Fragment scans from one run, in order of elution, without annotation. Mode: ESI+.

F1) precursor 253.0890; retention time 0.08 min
59.061 ... 100%, 108.927 ... 23%, 116.968 ... 45%, 126.937 ... 3%, 132.963 ... 8%
168.984 ... 18%, 193.003 ... 3%, 195.036 ... 48%

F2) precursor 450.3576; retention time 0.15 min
59.061 ... 51%, 60.082 ... 100%, 81.980 ... 5%, 149.023 ... 29%, 315.222 ... 5%
406.173 ... 5%, 445.401 ... 6%

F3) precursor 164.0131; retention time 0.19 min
62.930 ... 13%, 91.055 ... 3%, 105.034 ... 3%, 121.966 ... 100%, 130.065 ... 5%
132.081 ... 8%, 133.029 ... 4%, 135.044 ... 5%, 140.066 ... 3%, 140.991 ... 5%

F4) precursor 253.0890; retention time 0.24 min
59.061 ... 100%, 108.927 ... 24%, 116.968 ... 46%, 126.937 ... 2%, 132.963 ... 9%
168.984 ... 20%, 193.003 ... 2%, 195.036 ... 43%

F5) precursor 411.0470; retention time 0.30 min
59.061 ... 35%, 92.017 ... 5%, 92.023 ... 23%, 124.967 ... 5%, 217.018 ... 100%
287.083 ... 6%

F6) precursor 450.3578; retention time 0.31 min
59.061 ... 56%, 60.082 ... 100%, 92.017 ... 9%, 92.023 ... 17%, 149.023 ... 34%
150.026 ... 13%, 362.215 ... 9%

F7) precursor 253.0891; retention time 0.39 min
59.061 ... 100%, 108.927 ... 25%, 116.968 ... 43%, 126.937 ... 5%, 132.963 ... 8%
168.984 ... 16%, 193.004 ... 2%, 195.036 ... 49%

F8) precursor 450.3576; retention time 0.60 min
59.061 ... 56%, 60.082 ... 100%, 135.830 ... 7%, 149.023 ... 38%, 199.196 ... 7%
236.981 ... 7%, 242.012 ... 6%, 286.760 ... 7%

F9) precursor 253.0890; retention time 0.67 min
59.061 ... 100%, 108.927 ... 24%, 116.968 ... 42%, 126.937 ... 2%, 132.963 ... 5%
168.984 ... 13%, 195.036 ... 42%

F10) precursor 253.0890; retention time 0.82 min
59.061 ... 100%, 92.022 ... 3%, 108.927 ... 23%, 116.968 ... 41%, 126.937 ... 4%
132.963 ... 7%, 150.956 ... 3%, 168.984 ... 20%, 195.036 ... 44%

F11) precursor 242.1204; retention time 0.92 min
67.916 ... 2%, 98.976 ... 10%, 104.993 ... 2%, 106.065 ... 32%, 116.986 ... 3%
181.027 ... 2%, 186.881 ... 2%, 196.079 ... 3%, 203.033 ... 2%, 214.088 ... 3%
242.120 ... 100%

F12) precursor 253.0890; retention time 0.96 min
59.061 ... 100%, 92.021 ... 3%, 108.927 ... 23%, 116.968 ... 47%, 132.963 ... 7%
168.984 ... 19%, 195.036 ... 45%

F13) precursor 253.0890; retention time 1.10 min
59.061 ... 100%, 108.927 ... 24%, 116.968 ... 48%, 126.937 ... 5%, 132.963 ... 8%
168.984 ... 16%, 193.002 ... 4%, 195.036 ... 47%

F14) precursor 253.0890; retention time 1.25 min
59.061 ... 100%, 108.927 ... 25%, 116.968 ... 42%, 126.937 ... 4%, 132.963 ... 8%
168.984 ... 14%, 195.036 ... 47%

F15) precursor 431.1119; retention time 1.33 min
51.910 ... 4%, 80.949 ... 5%, 85.065 ... 7%, 90.977 ... 7%, 92.019 ... 6%
92.024 ... 15%, 116.968 ... 100%, 195.036 ... 82%, 237.082 ... 68%, 309.002 ... 6%

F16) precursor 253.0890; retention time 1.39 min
59.061 ... 100%, 98.985 ... 2%, 108.927 ... 27%, 116.968 ... 45%, 126.937 ... 4%
132.963 ... 8%, 150.956 ... 5%, 168.984 ... 19%, 195.036 ... 43%

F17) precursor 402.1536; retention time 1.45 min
70.053 ... 14%, 83.061 ... 6%, 89.060 ... 5%, 92.021 ... 8%, 105.070 ... 4%
106.065 ... 4%, 131.073 ... 3%, 173.020 ... 6%, 200.068 ... 6%, 212.068 ... 5%
216.065 ... 4%, 229.094 ... 5%, 241.094 ... 14%, 257.089 ... 5%, 262.083 ... 4%
267.074 ... 4%, 332.280 ... 3%, 374.147 ... 100%, 375.149 ... 6%, 402.153 ... 14%

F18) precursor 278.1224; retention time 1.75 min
71.050 ... 2%, 82.990 ... 4%, 83.050 ... 4%, 97.005 ... 4%, 117.010 ... 4%
136.048 ... 4%, 149.023 ... 3%, 165.032 ... 8%, 165.063 ... 100%, 183.042 ... 24%
185.071 ... 3%, 217.097 ... 3%, 229.002 ... 17%, 261.028 ... 21%

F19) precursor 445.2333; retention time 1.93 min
59.061 ... 100%, 60.082 ... 16%, 105.070 ... 13%, 120.081 ... 3%, 121.065 ... 3%
387.181 ... 2%

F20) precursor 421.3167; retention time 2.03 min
57.071 ... 4%, 209.128 ... 4%, 292.201 ... 4%, 293.185 ... 5%, 302.186 ... 9%
376.259 ... 100%, 377.262 ... 11%, 421.317 ... 19%

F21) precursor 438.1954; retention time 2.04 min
57.071 ... 6%, 209.128 ... 3%, 210.131 ... 3%, 276.178 ... 2%, 292.201 ... 2%
293.210 ... 4%, 294.187 ... 4%, 302.186 ... 4%, 303.189 ... 9%, 376.259 ... 15%
377.262 ... 100%, 378.265 ... 24%, 438.196 ... 10%

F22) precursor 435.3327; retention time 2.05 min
57.071 ... 5%, 59.061 ... 25%, 60.082 ... 5%, 209.128 ... 4%, 275.175 ... 3%
292.201 ... 5%, 293.185 ... 5%, 302.186 ... 10%, 376.259 ... 100%, 377.262 ... 3%
435.332 ... 8%

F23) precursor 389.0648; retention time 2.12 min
57.071 ... 2%, 71.050 ... 3%, 83.050 ... 5%, 101.060 ... 2%, 105.070 ... 4%
106.073 ... 2%, 116.968 ... 90%, 134.979 ... 3%, 152.989 ... 4%, 159.021 ... 4%
175.015 ... 14%, 176.019 ... 7%, 195.036 ... 100%, 196.039 ... 3%, 215.083 ... 4%
331.130 ... 4%, 332.134 ... 15%, 333.136 ... 3%, 371.053 ... 4%

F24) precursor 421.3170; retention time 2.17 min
57.071 ... 4%, 209.128 ... 3%, 292.201 ... 3%, 293.185 ... 5%, 302.186 ... 9%
376.259 ... 100%, 377.262 ... 12%, 421.317 ... 19%

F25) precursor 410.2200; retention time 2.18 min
57.071 ... 15%, 59.050 ... 1%, 159.032 ... 1%, 160.016 ... 1%, 217.018 ... 17%
242.105 ... 3%, 243.089 ... 5%, 252.089 ... 2%, 273.160 ... 1%, 326.162 ... 10%
327.142 ... 2%, 336.147 ... 9%, 392.210 ... 1%, 410.220 ... 100%

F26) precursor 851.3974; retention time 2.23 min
59.050 ... 13%, 87.045 ... 3%, 89.060 ... 14%, 101.096 ... 2%, 103.076 ... 4%
133.086 ... 4%, 159.138 ... 5%, 303.120 ... 2%, 437.193 ... 100%, 438.197 ... 9%

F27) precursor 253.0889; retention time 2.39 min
59.061 ... 100%, 108.927 ... 28%, 116.968 ... 43%, 126.937 ... 2%, 132.963 ... 10%
150.955 ... 4%, 168.984 ... 14%, 195.036 ... 49%, 195.102 ... 4%, 221.153 ... 5%

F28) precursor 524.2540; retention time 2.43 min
57.071 ... 3%, 59.050 ... 3%, 83.050 ... 12%, 89.060 ... 2%, 117.010 ... 8%
135.021 ... 2%, 147.020 ... 3%, 165.031 ... 11%, 175.015 ... 14%, 181.025 ... 3%
231.078 ... 3%, 275.067 ... 5%, 313.120 ... 2%, 321.030 ... 4%, 331.130 ... 36%
332.134 ... 2%, 339.037 ... 3%, 377.091 ... 10%, 387.193 ... 14%, 395.101 ... 21%
433.153 ... 11%, 451.164 ... 100%, 452.168 ... 7%, 469.116 ... 3%

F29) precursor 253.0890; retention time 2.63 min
57.071 ... 3%, 59.061 ... 100%, 108.927 ... 22%, 116.968 ... 45%, 126.937 ... 5%
132.963 ... 8%, 150.956 ... 4%, 168.984 ... 13%, 195.036 ... 42%

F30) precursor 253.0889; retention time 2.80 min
59.061 ... 100%, 92.023 ... 3%, 108.927 ... 20%, 116.968 ... 44%, 126.937 ... 3%
132.963 ... 7%, 168.984 ... 13%, 195.036 ... 38%

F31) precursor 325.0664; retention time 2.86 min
95.086 ... 2%, 127.012 ... 6%, 149.059 ... 2%, 152.026 ... 5%, 153.029 ... 3%
154.023 ... 36%, 155.026 ... 11%, 156.038 ... 3%, 157.023 ... 35%, 158.026 ... 5%
183.020 ... 4%, 184.052 ... 14%, 185.018 ... 29%, 185.055 ... 5%, 186.021 ... 5%
186.049 ... 90%, 187.053 ... 17%, 203.106 ... 2%, 212.047 ... 16%, 213.050 ... 6%
214.044 ... 100%, 215.047 ... 19%, 223.133 ... 13%, 265.143 ... 2%, 282.279 ... 8%
325.066 ... 27%

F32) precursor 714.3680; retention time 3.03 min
59.050 ... 4%, 60.082 ... 3%, 86.097 ... 13%, 89.060 ... 4%, 125.000 ... 5%
184.073 ... 100%, 520.340 ... 24%, 521.344 ... 3%

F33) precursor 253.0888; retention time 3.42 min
59.061 ... 100%, 108.927 ... 22%, 116.968 ... 41%, 126.937 ... 4%, 132.963 ... 6%
168.984 ... 15%, 193.002 ... 2%, 195.036 ... 55%

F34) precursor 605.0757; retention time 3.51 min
59.050 ... 3%, 70.030 ... 2%, 89.060 ... 4%, 92.023 ... 9%, 104.107 ... 11%
133.085 ... 2%, 184.074 ... 11%, 185.811 ... 2%, 198.021 ... 2%, 217.018 ... 100%
217.038 ... 4%, 319.193 ... 3%, 341.122 ... 2%, 411.045 ... 9%, 546.350 ... 2%
564.789 ... 2%, 587.411 ... 2%

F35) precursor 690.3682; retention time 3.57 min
60.082 ... 2%, 86.097 ... 12%, 104.107 ... 2%, 125.000 ... 5%, 184.073 ... 100%
496.339 ... 27%, 497.344 ... 2%

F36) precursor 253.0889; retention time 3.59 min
59.061 ... 100%, 81.070 ... 2%, 92.023 ... 4%, 95.086 ... 4%, 108.927 ... 24%
116.968 ... 43%, 132.962 ... 8%, 168.984 ... 14%, 195.036 ... 44%

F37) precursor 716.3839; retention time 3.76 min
60.082 ... 3%, 86.097 ... 14%, 104.107 ... 3%, 125.000 ... 5%, 184.073 ... 100%
522.355 ... 22%, 523.356 ... 2%

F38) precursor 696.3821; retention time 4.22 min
57.071 ... 4%, 59.061 ... 100%, 60.082 ... 94%, 83.050 ... 4%, 147.117 ... 4%
337.024 ... 11%, 393.085 ... 5%, 469.116 ... 3%, 525.180 ... 8%, 581.242 ... 18%
637.305 ... 20%, 696.377 ... 8%

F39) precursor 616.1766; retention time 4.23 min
61.908 ... 2%, 497.146 ... 2%, 498.150 ... 30%, 499.153 ... 3%, 543.144 ... 1%
557.163 ... 48%, 558.166 ... 6%, 616.176 ... 100%

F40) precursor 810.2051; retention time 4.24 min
61.907 ... 2%, 156.138 ... 2%, 498.150 ... 14%, 499.154 ... 2%, 557.163 ... 44%
558.165 ... 6%, 615.177 ... 3%, 616.176 ... 100%, 617.180 ... 15%, 810.204 ... 6%

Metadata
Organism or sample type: Homo sapiens
Mass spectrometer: Q-Exactive MS
Study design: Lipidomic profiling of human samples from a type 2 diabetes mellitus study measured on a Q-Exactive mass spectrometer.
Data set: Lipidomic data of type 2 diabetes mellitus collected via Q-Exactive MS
